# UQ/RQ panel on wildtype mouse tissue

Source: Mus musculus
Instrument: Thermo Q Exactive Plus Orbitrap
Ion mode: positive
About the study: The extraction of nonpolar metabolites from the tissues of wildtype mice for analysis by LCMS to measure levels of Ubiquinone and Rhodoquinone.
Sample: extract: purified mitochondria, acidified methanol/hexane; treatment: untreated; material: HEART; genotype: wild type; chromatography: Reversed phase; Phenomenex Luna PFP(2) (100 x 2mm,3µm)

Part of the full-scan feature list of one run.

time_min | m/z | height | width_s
8.38 | 726.465 | 1.6e4 | 7
8.38 | 682.485 | 2.3e4 | 3
8.38 | 701.402 | 2.2e4 | 2
8.38 | 775.455 | 1.9e4 | 1
8.38 | 639.606 | 1.5e4 | 4
8.39 | 932.868 | 3.1e4 | 18
8.39 | 689.524 | 1.7e4 | 9
8.39 | 744.574 | 1.5e4 | 1
8.39 | 898.753 | 2.0e4 | 8
8.39 | 871.719 | 2.0e4 | 4
8.39 | 605.417 | 2.0e4 | 29
8.39 | 793.607 | 1.9e4 | 2
8.39 | 928.190 | 1.8e4 | 4
8.39 | 969.730 | 1.6e4 | 2
8.39 | 869.706 | 2.5e4 | 12
8.39 | 920.707 | 2.1e4 | 3
8.39 | 867.687 | 1.9e4 | 2
8.41 | 616.466 | 3.7e4 | 297
8.41 | 716.554 | 3.1e4 | 18
8.41 | 645.504 | 2.0e4 | 33
8.41 | 885.694 | 1.9e4 | 9
8.41 | 727.462 | 1.7e4 | 8
8.41 | 863.621 | 1.7e4 | 5
8.41 | 659.510 | 1.5e4 | 2
8.41 | 936.824 | 2.0e4 | 6
8.42 | 774.458 | 3.4e4 | 3
8.42 | 867.698 | 1.7e4 | 1
8.42 | 927.770 | 2.6e4 | 12
8.42 | 923.763 | 2.4e4 | 4
8.42 | 643.368 | 1.8e4 | 2
8.42 | 707.487 | 1.7e4 | 17
8.43 | 793.595 | 1.9e4 | 3
8.43 | 749.543 | 1.7e4 | 17
8.43 | 928.751 | 1.6e4 | 2
8.43 | 726.451 | 1.5e4 | 8
8.43 | 819.599 | 1.6e4 | 2
8.43 | 968.757 | 1.6e4 | 5
8.44 | 649.433 | 1.7e4 | 2
8.44 | 792.572 | 1.8e4 | 1
8.44 | 814.642 | 1.5e4 | 4
8.44 | 836.580 | 2.0e4 | 8
8.44 | 605.526 | 1.9e4 | 2
8.44 | 710.507 | 1.7e4 | 13
8.44 | 789.615 | 1.5e4 | 2
8.44 | 700.557 | 1.6e4 | 8
8.44 | 867.692 | 1.6e4 | 6
8.44 | 705.513 | 1.5e4 | 15
8.45 | 967.745 | 1.7e4 | 2
8.45 | 774.468 | 3.1e4 | 2
8.45 | 933.871 | 1.7e4 | 17
8.45 | 693.469 | 1.6e4 | 5
8.45 | 969.746 | 1.8e4 | 7
8.45 | 633.648 | 1.7e4 | 3
8.46 | 649.447 | 2.0e4 | 1
8.46 | 935.825 | 2.0e4 | 1
8.46 | 666.465 | 1.7e4 | 35
8.46 | 791.549 | 1.8e4 | 2
8.46 | 910.806 | 4.5e4 | 10
8.46 | 762.562 | 1.8e4 | 14
8.46 | 726.463 | 1.6e4 | 1
8.47 | 774.459 | 3.2e4 | 4
8.47 | 649.436 | 1.9e4 | 1
8.47 | 643.520 | 1.8e4 | 18
8.47 | 806.576 | 1.8e4 | 6
8.47 | 633.642 | 1.6e4 | 1
8.47 | 659.507 | 1.5e4 | 3
8.47 | 854.579 | 2.0e4 | 33
8.47 | 751.527 | 2.0e4 | 2
8.47 | 619.436 | 1.6e4 | 5
8.47 | 834.601 | 1.6e4 | 11
8.48 | 748.549 | 2.2e4 | 9
8.48 | 923.766 | 2.2e4 | 7
8.48 | 951.789 | 2.0e4 | 2
8.48 | 871.717 | 1.8e4 | 7
8.48 | 835.575 | 2.4e4 | 13
8.48 | 761.586 | 1.5e4 | 2
8.48 | 713.448 | 2.7e4 | 1
8.48 | 967.746 | 1.7e4 | 3
8.49 | 605.537 | 1.9e4 | 2
8.49 | 757.465 | 1.6e4 | 12
8.49 | 793.596 | 2.3e4 | 5
8.49 | 832.636 | 1.9e4 | 8
8.49 | 649.439 | 1.9e4 | 1
8.49 | 639.602 | 1.8e4 | 2
8.49 | 648.480 | 1.6e4 | 1
8.49 | 701.400 | 1.8e4 | 1
8.49 | 776.592 | 1.7e4 | 7
8.49 | 717.554 | 1.6e4 | 7
8.50 | 639.616 | 1.6e4 | 4
8.50 | 941.729 | 1.8e4 | 3
8.50 | 884.771 | 2.2e4 | 2
8.50 | 744.582 | 1.6e4 | 3
8.51 | 689.525 | 1.9e4 | 2
8.51 | 659.515 | 1.5e4 | 1
8.51 | 601.469 | 2.2e4 | 20
8.51 | 814.646 | 1.7e4 | 9
8.51 | 700.558 | 1.5e4 | 9
8.51 | 733.557 | 1.5e4 | 3
8.51 | 920.710 | 1.8e4 | 1
8.52 | 910.814 | 2.7e4 | 5
8.52 | 920.705 | 2.0e4 | 9
8.52 | 901.756 | 1.6e4 | 2
8.52 | 648.478 | 1.9e4 | 2
8.52 | 673.533 | 1.7e4 | 3
8.52 | 935.863 | 1.5e4 | 5
8.52 | 751.534 | 1.6e4 | 2
8.53 | 854.585 | 1.5e4 | 1
8.53 | 880.834 | 1.6e4 | 2
8.53 | 686.530 | 2.0e4 | 1
8.54 | 968.745 | 1.5e4 | 5
8.54 | 659.515 | 1.8e4 | 2
8.54 | 832.641 | 1.5e4 | 2
8.54 | 898.756 | 1.5e4 | 1
8.55 | 900.755 | 3.2e4 | 7
8.55 | 690.528 | 2.4e4 | 3
8.55 | 835.576 | 2.3e4 | 4
8.55 | 673.540 | 1.7e4 | 2
8.55 | 913.719 | 1.6e4 | 4
8.55 | 792.581 | 2.5e4 | 7
8.55 | 793.605 | 2.1e4 | 1
8.55 | 674.506 | 1.6e4 | 11
8.56 | 907.850 | 3.1e4 | 18
8.56 | 923.754 | 2.2e4 | 2
8.56 | 880.618 | 1.9e4 | 3
8.56 | 867.689 | 1.6e4 | 2
8.56 | 901.765 | 1.5e4 | 2
8.56 | 605.416 | 1.8e4 | 7
8.56 | 649.443 | 1.6e4 | 5
8.56 | 879.820 | 4.5e4 | 14
8.56 | 884.795 | 2.7e4 | 5
8.57 | 686.420 | 3.3e4 | 2
8.57 | 898.745 | 1.6e4 | 2
8.58 | 901.737 | 1.5e4 | 1
8.58 | 883.788 | 4.7e4 | 11
8.58 | 806.575 | 1.8e4 | 6
8.58 | 733.546 | 1.5e4 | 2
8.59 | 677.485 | 1.9e4 | 9
8.59 | 659.507 | 1.8e4 | 3
8.59 | 941.728 | 2.3e4 | 4
8.59 | 923.769 | 1.9e4 | 2
8.59 | 673.537 | 1.7e4 | 4
8.60 | 682.485 | 2.4e4 | 15
8.60 | 836.582 | 1.8e4 | 7
8.60 | 943.727 | 1.7e4 | 7
8.60 | 901.754 | 1.7e4 | 7
8.61 | 858.666 | 1.6e4 | 5
8.61 | 649.433 | 1.8e4 | 1
8.61 | 918.701 | 1.6e4 | 3
8.61 | 899.752 | 5.3e4 | 12
8.61 | 894.706 | 2.5e4 | 7
8.61 | 687.404 | 1.7e4 | 4
8.61 | 818.457 | 1.6e4 | 2
8.62 | 726.455 | 1.6e4 | 8
8.62 | 686.544 | 2.4e4 | 7
8.62 | 774.589 | 1.6e4 | 6
8.62 | 869.705 | 2.9e4 | 9
8.62 | 911.705 | 2.7e4 | 7
8.62 | 917.703 | 2.4e4 | 10
8.62 | 605.530 | 2.2e4 | 11
8.62 | 867.690 | 2.1e4 | 7
8.62 | 871.722 | 1.9e4 | 3
8.62 | 885.681 | 1.5e4 | 2
8.62 | 941.728 | 1.5e4 | 7
8.63 | 792.583 | 2.6e4 | 4
8.63 | 601.468 | 2.1e4 | 28
8.64 | 814.642 | 1.7e4 | 6
8.64 | 686.412 | 3.7e4 | 5
8.64 | 710.504 | 1.6e4 | 7
8.64 | 834.586 | 1.6e4 | 4
8.64 | 706.512 | 1.5e4 | 4
8.65 | 751.528 | 1.7e4 | 6
8.65 | 923.761 | 2.3e4 | 3
8.65 | 774.448 | 2.2e4 | 10
8.65 | 776.582 | 2.1e4 | 11
8.65 | 819.597 | 1.8e4 | 15
8.65 | 891.685 | 1.6e4 | 3
8.65 | 834.599 | 1.5e4 | 7
8.65 | 614.484 | 3.1e4 | 22
8.65 | 793.594 | 2.3e4 | 7
8.65 | 639.606 | 1.8e4 | 1
8.65 | 762.560 | 1.7e4 | 19
8.66 | 677.485 | 1.7e4 | 6
8.66 | 832.635 | 1.5e4 | 2
8.66 | 631.545 | 3.3e4 | 32
8.66 | 716.553 | 3.0e4 | 68
8.66 | 611.617 | 3.0e4 | 154
8.66 | 713.445 | 2.6e4 | 15
8.66 | 907.652 | 2.2e4 | 6
8.66 | 649.436 | 1.9e4 | 5
8.66 | 909.676 | 1.8e4 | 1
8.66 | 746.565 | 1.7e4 | 10
8.66 | 946.721 | 1.6e4 | 11
8.66 | 643.519 | 1.6e4 | 20
8.66 | 885.692 | 1.5e4 | 3
8.66 | 891.673 | 1.5e4 | 5
8.66 | 879.622 | 2.9e4 | 13
8.66 | 835.575 | 2.6e4 | 7
8.66 | 923.770 | 2.1e4 | 4
8.66 | 863.618 | 2.1e4 | 24
8.66 | 748.542 | 2.0e4 | 2
8.66 | 920.708 | 1.9e4 | 4
8.66 | 643.368 | 1.9e4 | 9
8.66 | 898.750 | 1.7e4 | 6
8.66 | 656.526 | 1.7e4 | 22
8.66 | 951.650 | 1.6e4 | 1
8.66 | 726.451 | 1.6e4 | 5
8.67 | 744.581 | 1.8e4 | 34
8.67 | 673.537 | 1.6e4 | 2
8.67 | 661.504 | 2.6e4 | 30
8.67 | 832.647 | 1.6e4 | 5
8.67 | 774.586 | 1.6e4 | 7
8.67 | 732.556 | 2.8e4 | 45
8.67 | 793.606 | 2.1e4 | 3
8.67 | 629.503 | 2.0e4 | 40
8.67 | 858.666 | 1.6e4 | 8
8.68 | 854.582 | 1.7e4 | 23
8.68 | 792.577 | 1.8e4 | 2
8.68 | 659.513 | 1.7e4 | 5
8.68 | 923.755 | 2.0e4 | 2
8.68 | 605.413 | 1.7e4 | 7
8.68 | 693.465 | 1.5e4 | 3
8.69 | 751.519 | 1.8e4 | 3
8.69 | 686.543 | 2.3e4 | 19
8.69 | 710.514 | 1.8e4 | 2
8.69 | 935.881 | 1.8e4 | 1
8.69 | 727.464 | 1.7e4 | 10
8.69 | 633.637 | 1.5e4 | 3
8.69 | 748.552 | 2.5e4 | 32
8.69 | 793.597 | 1.8e4 | 2
8.69 | 639.616 | 1.5e4 | 2
8.70 | 726.463 | 1.5e4 | 5
8.70 | 767.531 | 2.0e4 | 22
8.70 | 721.497 | 1.6e4 | 4
8.70 | 639.610 | 1.6e4 | 2
8.70 | 751.529 | 2.0e4 | 3
8.70 | 907.660 | 1.7e4 | 4
8.73 | 814.651 | 1.6e4 | 1
8.73 | 643.362 | 1.5e4 | 2
8.73 | 669.427 | 3.0e4 | 35
8.73 | 701.407 | 2.7e4 | 9
8.73 | 792.579 | 2.2e4 | 8
8.73 | 917.701 | 1.9e4 | 8
8.73 | 913.726 | 1.6e4 | 3
8.73 | 885.692 | 1.5e4 | 4
8.73 | 869.705 | 2.6e4 | 5
8.73 | 601.473 | 1.7e4 | 2
8.73 | 811.560 | 1.5e4 | 8
8.73 | 937.720 | 1.5e4 | 13
8.74 | 750.524 | 2.6e4 | 36
8.74 | 920.710 | 2.5e4 | 8
8.74 | 923.769 | 2.4e4 | 2
8.74 | 871.716 | 2.2e4 | 5
8.74 | 700.558 | 2.0e4 | 7
8.74 | 689.529 | 1.7e4 | 11
8.75 | 879.612 | 2.5e4 | 4
8.75 | 682.486 | 2.2e4 | 6
8.75 | 776.573 | 1.8e4 | 2
8.75 | 659.517 | 1.6e4 | 3
8.75 | 814.641 | 1.5e4 | 3
8.76 | 649.444 | 1.7e4 | 4
8.76 | 686.414 | 4.0e4 | 6
8.76 | 835.575 | 2.6e4 | 14
8.76 | 922.734 | 2.4e4 | 12
8.76 | 774.451 | 2.3e4 | 4
8.76 | 605.416 | 2.0e4 | 3
8.76 | 909.677 | 1.9e4 | 6
8.76 | 898.753 | 1.8e4 | 3
8.76 | 633.646 | 1.6e4 | 2
8.76 | 907.865 | 1.5e4 | 2
8.77 | 885.696 | 1.6e4 | 2
8.77 | 731.502 | 1.5e4 | 1
8.77 | 819.599 | 1.5e4 | 5
8.77 | 907.657 | 2.2e4 | 2
8.77 | 751.523 | 1.8e4 | 5
8.77 | 726.452 | 1.7e4 | 3
8.77 | 775.583 | 1.6e4 | 3
8.77 | 701.401 | 2.0e4 | 4
8.78 | 793.596 | 1.9e4 | 4
8.79 | 777.588 | 1.6e4 | 2
8.79 | 690.526 | 1.8e4 | 16
8.79 | 605.411 | 1.7e4 | 3
8.79 | 791.555 | 2.1e4 | 19
8.79 | 867.684 | 1.5e4 | 6
8.79 | 806.572 | 2.2e4 | 12
8.80 | 610.630 | 5.0e4 | 1
8.80 | 934.883 | 3.0e4 | 80
8.80 | 832.643 | 1.6e4 | 2
8.80 | 673.535 | 1.8e4 | 10
8.81 | 686.410 | 3.4e4 | 2
8.81 | 878.828 | 1.9e4 | 5
8.81 | 793.588 | 1.7e4 | 1
8.81 | 879.814 | 1.6e4 | 4
8.81 | 834.604 | 1.5e4 | 6
8.81 | 879.617 | 2.5e4 | 9
8.81 | 909.687 | 1.7e4 | 5
8.81 | 748.559 | 2.0e4 | 2
8.81 | 605.422 | 1.7e4 | 3
8.81 | 677.485 | 1.6e4 | 2
8.82 | 907.863 | 1.8e4 | 2
8.82 | 819.604 | 1.7e4 | 3
8.82 | 648.470 | 1.6e4 | 7
8.83 | 635.464 | 3.3e4 | 68
8.83 | 624.606 | 1.6e4 | 60
8.83 | 638.617 | 3.0e4 | 7
8.83 | 751.529 | 1.9e4 | 2
8.83 | 617.592 | 1.5e4 | 24
8.83 | 686.414 | 4.1e4 | 6
8.83 | 793.599 | 2.0e4 | 3
8.83 | 867.693 | 1.8e4 | 1
8.83 | 819.595 | 1.7e4 | 11
8.83 | 885.690 | 1.7e4 | 5
8.83 | 774.583 | 1.6e4 | 5
8.83 | 818.460 | 1.6e4 | 2
8.84 | 923.766 | 2.3e4 | 7
8.84 | 898.755 | 1.7e4 | 3
8.84 | 871.711 | 1.6e4 | 4
8.85 | 701.410 | 2.0e4 | 5
8.85 | 677.474 | 1.5e4 | 3
8.86 | 962.920 | 1.7e4 | 4
8.86 | 879.621 | 2.6e4 | 2
8.87 | 920.703 | 1.7e4 | 6
8.87 | 788.613 | 2.0e4 | 5
8.87 | 869.709 | 3.4e4 | 4
8.87 | 867.688 | 1.8e4 | 6
8.87 | 791.555 | 1.8e4 | 9
8.87 | 751.521 | 1.7e4 | 1
8.87 | 858.665 | 1.6e4 | 12
8.88 | 951.656 | 1.5e4 | 3
8.88 | 906.858 | 2.7e4 | 22
8.88 | 635.470 | 2.4e4 | 1
8.88 | 891.684 | 1.6e4 | 2
8.88 | 834.594 | 1.5e4 | 3
8.88 | 792.572 | 1.9e4 | 1
8.89 | 806.578 | 1.7e4 | 2
8.89 | 726.453 | 1.6e4 | 8
8.89 | 917.703 | 2.3e4 | 9
8.89 | 909.681 | 2.0e4 | 3
8.89 | 863.623 | 1.9e4 | 3
8.89 | 935.888 | 1.9e4 | 21
8.89 | 907.666 | 1.9e4 | 2
8.89 | 908.259 | 1.9e4 | 10
8.89 | 886.698 | 1.8e4 | 1
8.89 | 871.714 | 1.8e4 | 4
8.89 | 832.643 | 1.6e4 | 5
8.89 | 933.692 | 1.5e4 | 2
8.90 | 790.587 | 1.6e4 | 11
8.91 | 639.617 | 1.5e4 | 4
8.91 | 677.484 | 1.7e4 | 11
8.91 | 774.578 | 1.5e4 | 1
8.92 | 737.549 | 2.6e4 | 2
8.92 | 633.636 | 1.5e4 | 9
8.92 | 649.445 | 2.0e4 | 2
8.92 | 880.616 | 1.8e4 | 6
8.93 | 806.578 | 2.0e4 | 1
8.93 | 721.498 | 1.5e4 | 2
8.94 | 689.529 | 2.0e4 | 15
8.94 | 885.696 | 1.6e4 | 3
8.94 | 776.581 | 1.8e4 | 7
8.94 | 863.619 | 1.8e4 | 6
8.94 | 673.534 | 1.8e4 | 6
8.94 | 656.525 | 1.6e4 | 21
8.94 | 717.553 | 1.5e4 | 11
8.94 | 757.463 | 1.5e4 | 19
8.95 | 793.608 | 1.8e4 | 1
8.95 | 907.852 | 1.6e4 | 9
8.95 | 909.688 | 1.8e4 | 4
8.95 | 774.582 | 1.7e4 | 9
8.95 | 935.698 | 1.6e4 | 9
8.95 | 687.404 | 1.9e4 | 3
8.95 | 791.546 | 1.8e4 | 2
8.95 | 898.749 | 1.7e4 | 2
8.95 | 818.464 | 1.6e4 | 1
8.96 | 610.615 | 5.8e4 | 6
8.96 | 792.581 | 2.2e4 | 8
8.96 | 701.411 | 1.9e4 | 1
8.96 | 867.687 | 1.8e4 | 4
8.96 | 907.657 | 1.7e4 | 2
8.96 | 686.414 | 3.3e4 | 7
8.96 | 649.437 | 1.7e4 | 3
8.96 | 814.649 | 1.6e4 | 4
8.96 | 871.725 | 1.6e4 | 1
8.97 | 666.630 | 2.5e4 | 2
8.97 | 935.894 | 1.7e4 | 1
8.97 | 726.452 | 1.6e4 | 2
8.98 | 731.494 | 1.9e4 | 24
8.98 | 690.529 | 2.0e4 | 10
8.98 | 793.599 | 2.0e4 | 3
8.98 | 792.570 | 1.8e4 | 1
8.99 | 880.621 | 1.8e4 | 2
9.00 | 641.589 | 1.6e4 | 4
9.00 | 705.512 | 1.6e4 | 6
9.00 | 935.883 | 1.8e4 | 2
9.01 | 920.709 | 1.9e4 | 6
9.01 | 638.617 | 3.4e4 | 18
9.02 | 730.552 | 2.0e4 | 2
9.02 | 793.587 | 1.5e4 | 1
9.02 | 909.690 | 1.8e4 | 4
9.02 | 746.567 | 1.6e4 | 2
9.03 | 737.551 | 3.0e4 | 6
9.03 | 806.571 | 1.7e4 | 6
